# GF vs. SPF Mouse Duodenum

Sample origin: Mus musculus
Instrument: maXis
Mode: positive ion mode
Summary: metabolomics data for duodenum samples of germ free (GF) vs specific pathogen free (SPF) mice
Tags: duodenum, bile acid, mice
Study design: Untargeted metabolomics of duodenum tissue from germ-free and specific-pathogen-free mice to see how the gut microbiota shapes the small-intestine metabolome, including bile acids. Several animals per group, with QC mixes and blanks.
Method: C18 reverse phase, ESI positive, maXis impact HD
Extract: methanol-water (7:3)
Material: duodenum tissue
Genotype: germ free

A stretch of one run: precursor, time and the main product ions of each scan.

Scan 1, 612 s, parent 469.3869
120.9868 ... 6
140.9767 ... 9
154.0816 ... 6
160.1083 ... 6
245.8432 ... 6
270.9026 ... 6
278.0224 ... 6
318.0803 ... 7
425.2855 ... 6
469.3883 ... 100

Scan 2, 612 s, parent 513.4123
97.1013 ... 12
107.9670 ... 13
175.0320 ... 12
194.1885 ... 10
242.8509 ... 10
250.9688 ... 11
284.7547 ... 12
431.3725 ... 11
460.2641 ... 12
513.4126 ... 100

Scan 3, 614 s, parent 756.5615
146.9775 ... 7
171.0981 ... 7
184.0720 ... 15
189.1440 ... 7
233.1694 ... 7
549.8347 ... 6
589.0584 ... 6
590.3907 ... 6
601.0208 ... 8
756.5566 ... 100

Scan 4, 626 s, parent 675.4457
99.0797 ... 17
157.1237 ... 34
175.1342 ... 16
195.1505 ... 16
206.1393 ... 18
215.1450 ... 19
353.2823 ... 17
361.8600 ... 18
371.2377 ... 17
675.4404 ... 100

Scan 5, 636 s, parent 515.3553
272.9679 ... 13
309.0518 ... 11
326.8185 ... 11
354.7981 ... 16
363.8034 ... 11
451.0101 ... 11
469.3412 ... 11
470.3236 ... 14
513.4933 ... 13
515.3561 ... 100

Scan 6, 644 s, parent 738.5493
90.9720 ... 11
119.0919 ... 11
155.1790 ... 10
287.1883 ... 13
342.7719 ... 11
343.2226 ... 13
516.3615 ... 12
735.4595 ... 24
736.4681 ... 25
738.5435 ... 100

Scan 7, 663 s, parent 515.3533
80.9448 ... 13
101.0685 ... 13
135.0200 ... 16
139.0761 ... 13
256.2587 ... 15
354.3163 ... 19
354.8004 ... 14
513.3356 ... 14
513.4040 ... 20
515.3570 ... 100

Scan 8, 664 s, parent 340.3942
80.9483 ... 10
128.1073 ... 14
225.8010 ... 10
254.7967 ... 10
266.1758 ... 10
280.1676 ... 6
295.1970 ... 7
297.2943 ... 7
298.1243 ... 9
340.3924 ... 100

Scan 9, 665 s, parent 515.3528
184.8948 ... 25
222.9688 ... 17
256.2580 ... 17
289.1417 ... 18
293.9750 ... 20
353.2300 ... 16
383.8283 ... 16
427.8094 ... 21
481.5759 ... 17
515.3553 ... 100

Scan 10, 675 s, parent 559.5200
80.9485 ... 15
91.9780 ... 12
130.0998 ... 13
134.0243 ... 13
513.3816 ... 13
515.3287 ... 19
516.3201 ... 13
542.4454 ... 13
557.4340 ... 16
559.5198 ... 100

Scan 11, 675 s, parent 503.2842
140.1427 ... 19
158.9888 ... 19
271.1061 ... 25
279.0781 ... 20
400.2458 ... 19
425.8401 ... 18
457.2755 ... 26
458.2888 ... 35
501.3343 ... 22
503.2833 ... 100

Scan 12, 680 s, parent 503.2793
148.9237 ... 15
184.8891 ... 22
208.8869 ... 14
346.8297 ... 16
437.1980 ... 15
457.2729 ... 22
457.3109 ... 17
458.2885 ... 24
501.3041 ... 20
503.2795 ... 100

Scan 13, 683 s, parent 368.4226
135.0056 ... 8
180.9906 ... 7
183.1834 ... 14
184.1741 ... 9
187.0958 ... 7
194.1517 ... 9
324.3258 ... 23
325.3235 ... 9
350.3213 ... 10
368.4219 ... 100

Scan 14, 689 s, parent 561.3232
135.0036 ... 22
140.0645 ... 15
158.0197 ... 14
495.8181 ... 16
513.2940 ... 17
515.3296 ... 14
559.3806 ... 72
559.5139 ... 100
559.6380 ... 19
561.3274 ... 46

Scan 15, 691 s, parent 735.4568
176.0703 ... 100
216.9214 ... 80
270.0110 ... 77
284.8429 ... 76
325.1146 ... 87
400.7355 ... 99
409.2242 ... 87
460.8841 ... 84
499.1724 ... 77
670.1721 ... 84

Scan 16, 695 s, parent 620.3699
106.9675 ... 32
115.9650 ... 28
158.9582 ... 29
216.9182 ... 35
226.9543 ... 46
340.2900 ... 25
449.2002 ... 25
617.4116 ... 28
617.5194 ... 30
620.3640 ... 100

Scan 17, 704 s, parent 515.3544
184.8877 ... 16
272.9226 ... 15
273.7968 ... 14
283.2581 ... 16
309.8218 ... 14
365.0148 ... 13
381.1517 ... 15
382.7989 ... 14
426.8003 ... 15
515.3527 ... 100

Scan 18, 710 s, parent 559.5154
90.9780 ... 20
93.9634 ... 17
121.0982 ... 16
158.9637 ... 20
195.9458 ... 21
198.9905 ... 18
301.2523 ... 19
377.3139 ... 18
469.3018 ... 20
559.5165 ... 100

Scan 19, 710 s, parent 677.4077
173.9919 ... 14
175.9482 ... 12
266.8540 ... 12
338.0349 ... 13
345.2917 ... 13
377.2097 ... 11
439.1998 ... 12
473.1898 ... 12
631.4055 ... 13
677.4069 ... 100

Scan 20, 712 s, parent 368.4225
79.0490 ... 7
80.9478 ... 8
151.1461 ... 8
162.9977 ... 9
183.1839 ... 9
184.1684 ... 9
303.1409 ... 8
324.3209 ... 32
325.3261 ... 23
368.4228 ... 100

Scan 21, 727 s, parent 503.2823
106.9736 ... 13
107.9689 ... 15
135.0036 ... 14
162.0507 ... 15
223.1263 ... 15
259.0917 ... 12
399.2368 ... 12
457.2780 ... 31
500.5388 ... 12
503.2838 ... 100

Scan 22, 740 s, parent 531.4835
118.9724 ... 13
158.9634 ... 34
226.9506 ... 29
256.0638 ... 13
284.8069 ... 13
305.1596 ... 12
311.1721 ... 11
316.7866 ... 11
471.6594 ... 11
531.4847 ... 100

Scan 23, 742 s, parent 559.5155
90.9761 ... 11
220.0612 ... 12
226.9433 ... 12
298.9764 ... 12
336.8012 ... 13
357.1534 ... 14
437.1989 ... 12
515.3157 ... 17
557.4305 ... 13
559.5172 ... 100

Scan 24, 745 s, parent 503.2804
159.9697 ... 11
184.8859 ... 11
308.9811 ... 11
323.0302 ... 11
399.2304 ... 13
399.3061 ... 10
458.2851 ... 10
478.3225 ... 10
501.3748 ... 10
503.2816 ... 100

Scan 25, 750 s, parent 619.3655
158.9652 ... 24
162.0557 ... 13
218.9150 ... 13
358.1413 ... 15
481.3056 ... 13
485.2868 ... 14
574.3629 ... 14
617.4141 ... 19
617.5159 ... 14
619.3670 ... 100

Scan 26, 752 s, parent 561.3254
90.9749 ... 14
120.9919 ... 15
143.0255 ... 17
216.9286 ... 15
427.2141 ... 14
515.3264 ... 30
559.3789 ... 100
559.5194 ... 83
559.7842 ... 15
561.3246 ... 71

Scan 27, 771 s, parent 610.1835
147.0665 ... 22
221.0856 ... 32
239.0944 ... 64
281.0560 ... 32
285.0093 ... 36
286.0134 ... 26
299.0623 ... 28
355.0722 ... 100
356.0679 ... 46
359.0211 ... 21

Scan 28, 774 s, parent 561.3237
128.0080 ... 13
136.9249 ... 14
185.0055 ... 13
190.0194 ... 15
218.9157 ... 20
357.1428 ... 17
515.3152 ... 24
559.3809 ... 81
559.5140 ... 100
561.3227 ... 72

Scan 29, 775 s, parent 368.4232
96.0148 ... 8
106.0829 ... 6
109.1015 ... 7
125.1252 ... 6
183.1780 ... 11
259.0399 ... 7
324.2884 ... 7
324.3227 ... 20
325.3299 ... 7
368.4223 ... 100

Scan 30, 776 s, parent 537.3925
264.2677 ... 6
282.2767 ... 9
311.2982 ... 4
337.8028 ... 4
345.2021 ... 4
370.2188 ... 4
381.8109 ... 4
442.8097 ... 4
535.3203 ... 4
537.3927 ... 100

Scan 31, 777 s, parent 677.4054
158.9578 ... 14
171.8871 ... 18
177.0887 ... 15
403.3156 ... 15
539.4048 ... 16
540.3886 ... 15
631.4069 ... 17
632.4131 ... 14
673.6096 ... 14
677.4047 ... 100

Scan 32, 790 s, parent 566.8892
90.9748 ... 12
158.9654 ... 26
159.9664 ... 14
162.0509 ... 12
216.9229 ... 12
226.9491 ... 100
227.9539 ... 11
256.9177 ... 12
293.0017 ... 10
310.3097 ... 14

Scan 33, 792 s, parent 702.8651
90.9779 ... 5
158.9628 ... 6
184.0726 ... 13
226.9517 ... 100
306.0327 ... 6
337.9402 ... 5
362.9288 ... 23
430.9142 ... 8
432.0186 ... 6
692.8783 ... 6
